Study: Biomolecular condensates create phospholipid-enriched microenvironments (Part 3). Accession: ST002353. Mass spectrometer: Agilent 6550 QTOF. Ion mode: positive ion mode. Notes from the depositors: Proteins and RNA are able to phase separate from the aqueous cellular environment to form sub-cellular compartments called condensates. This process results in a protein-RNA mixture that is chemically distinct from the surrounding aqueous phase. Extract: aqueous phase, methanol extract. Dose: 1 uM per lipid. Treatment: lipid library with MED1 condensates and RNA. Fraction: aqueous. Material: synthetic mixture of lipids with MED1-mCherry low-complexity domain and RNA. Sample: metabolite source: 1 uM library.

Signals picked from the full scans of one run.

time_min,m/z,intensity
3.88,149.010,4.7e4
3.90,196.046,6.9e4
3.90,220.172,5.0e4
3.98,296.107,4.1e4
4.24,295.104,3.7e5
4.61,344.229,3.8e5
4.61,327.202,6.9e4
4.76,247.093,6.0e4
4.89,294.209,1.4e5
5.14,215.103,4.1e4
5.35,388.255,2.9e5
5.38,219.175,4.0e4
5.50,292.114,8.1e4
5.80,571.430,4.6e4
5.96,432.281,2.0e5
6.08,279.207,1.8e5
6.20,593.443,6.2e4
6.24,321.130,1.8e5
6.49,476.307,1.4e5
6.53,615.456,7.5e4
6.64,453.344,1.5e5
6.64,294.209,1.2e5
6.66,278.195,2.2e5
6.66,321.095,4.5e4
6.71,277.192,1.3e6
6.86,637.470,8.4e4
6.89,141.066,4.7e4
6.99,520.333,8.6e4
7.02,143.082,7.0e4
7.02,249.108,3.8e4
7.12,235.180,5.5e4
7.15,659.483,7.8e4
7.17,921.244,1.1e5
7.19,317.057,7.4e4
7.24,134.081,9.1e4
7.43,681.496,7.5e4
7.43,564.359,6.9e4
7.57,235.093,4.6e5
7.68,703.509,6.1e4
7.72,371.076,1.1e5
7.85,608.386,4.6e4
7.88,194.103,1.7e6
7.95,725.522,4.2e4
8.08,371.327,7.9e4
8.08,301.140,5.2e4
8.10,102.055,5.0e4
8.15,176.056,3.5e5
8.15,190.072,2.0e5
8.15,130.050,6.1e4
8.16,230.064,5.5e4
8.28,343.296,2.1e5
8.35,315.081,2.0e6
8.36,177.088,4.8e4
8.36,332.184,4.0e4
8.38,333.168,1.1e5
8.38,343.112,9.5e4
8.38,347.183,8.5e4
8.44,192.051,3.8e4
8.49,274.104,7.2e4
8.53,249.109,4.1e4
8.56,180.087,3.5e5
8.56,178.071,1.6e5
8.59,237.113,3.3e5
8.64,221.118,1.1e5
8.64,223.206,7.1e4
8.66,225.149,4.3e5
8.66,294.206,2.4e5
8.66,294.179,2.3e5
8.66,251.237,1.1e5
8.66,118.086,6.5e4
8.66,295.199,5.0e4
8.68,325.202,3.7e5
8.69,219.138,7.8e4
8.69,209.118,6.4e4
8.78,155.082,5.8e4
8.78,277.104,4.8e4
8.79,264.084,1.1e6
8.79,234.085,1.3e5
8.79,306.130,1.1e5
8.79,131.045,7.0e4
8.79,233.077,6.0e4
8.81,286.065,1.2e5
8.81,622.445,4.7e4
8.84,148.061,4.0e4
8.89,134.045,3.7e5
8.89,88.039,1.1e5
8.91,60.044,4.5e4
8.96,205.083,8.2e4
8.96,237.222,5.2e4
9.01,312.190,1.1e5
9.02,355.012,1.3e5
9.02,220.093,9.9e4
9.02,359.008,5.0e4
9.06,231.062,1.1e5
9.09,311.187,5.7e5
9.16,185.092,5.8e4
9.17,349.018,5.4e5
9.17,697.029,5.4e4
9.17,220.145,4.3e4
9.19,321.130,3.2e6
9.24,368.255,4.4e4
9.26,59.059,1.9e5
9.26,132.066,1.8e5
9.26,118.050,9.2e4
9.26,383.254,8.1e4
9.26,369.241,5.9e4
9.26,159.076,5.5e4
9.27,351.228,2.4e5
9.27,173.092,4.1e4
9.29,164.092,4.0e4
9.30,519.488,6.1e4
9.34,343.111,9.1e4
9.35,290.269,1.3e5
9.35,503.457,5.3e4
9.39,291.130,5.6e4
9.42,329.097,1.9e6
9.45,203.103,1.6e5
9.47,385.091,1.5e5
9.47,201.087,8.3e4
9.49,307.116,2.0e7
9.49,261.108,9.1e4
9.50,174.076,1.2e5
9.57,326.379,2.8e6
9.60,263.088,3.9e5
9.62,249.109,7.0e5
9.65,360.363,1.4e5
9.65,205.082,7.4e4
9.69,306.130,3.9e4
9.70,127.050,1.6e5
9.70,298.347,5.2e4
9.72,293.100,8.9e5
9.72,315.081,1.3e5
9.73,203.067,6.0e4
9.75,423.431,5.3e4
9.77,332.332,1.1e6
9.87,292.115,9.5e6
9.87,314.096,5.1e5
9.87,395.400,6.8e4
9.87,350.167,6.1e4
9.87,188.103,6.1e4
9.87,244.206,3.9e4
9.88,304.301,9.5e5
9.90,217.082,5.4e5
9.90,340.358,1.1e5
9.92,189.087,7.3e4
9.92,636.143,6.3e4
9.92,266.212,5.4e4
9.95,316.321,7.0e4
9.95,345.037,5.6e4
9.98,219.174,9.7e4
9.98,346.021,4.1e4
10.02,309.094,1.4e5
10.03,262.180,3.9e4
10.05,342.373,1.2e5
10.06,288.290,2.8e5
10.10,279.208,1.1e6
10.13,274.274,6.1e4
10.15,155.082,1.3e6
10.15,369.241,1.2e5
10.18,59.059,2.8e5
10.18,351.228,2.6e5
10.18,365.167,2.4e5
10.18,383.254,1.3e5
10.18,368.255,1.0e5
10.20,139.087,5.6e4
10.20,185.092,4.8e4
10.21,295.203,1.4e5
10.26,335.233,1.7e5
10.26,284.331,7.2e4
10.30,199.119,1.2e5
10.31,277.192,4.5e6
10.31,275.176,4.9e4
10.33,125.071,4.4e5
10.35,607.159,3.8e5
10.36,130.159,6.7e5
10.36,899.249,4.4e4
10.40,293.168,9.8e5
10.45,234.109,5.5e4
10.50,118.086,1.1e5
10.50,138.091,6.7e4
10.50,139.123,5.2e4
10.51,235.181,2.0e5
10.51,171.149,5.3e4
10.53,185.092,5.7e4
10.53,299.106,4.8e4
10.54,210.134,3.4e5
10.54,338.292,1.0e5
10.54,97.076,5.2e4
10.54,268.238,5.2e4
10.54,125.107,4.4e4
10.56,122.082,3.5e5
10.56,239.176,7.7e4
10.56,210.186,6.7e4
10.56,124.087,6.0e4
10.56,226.192,5.6e4
10.56,111.092,3.9e4
10.58,122.096,8.5e5
10.58,143.118,6.3e4
10.60,192.160,8.5e4
10.61,953.173,4.4e4
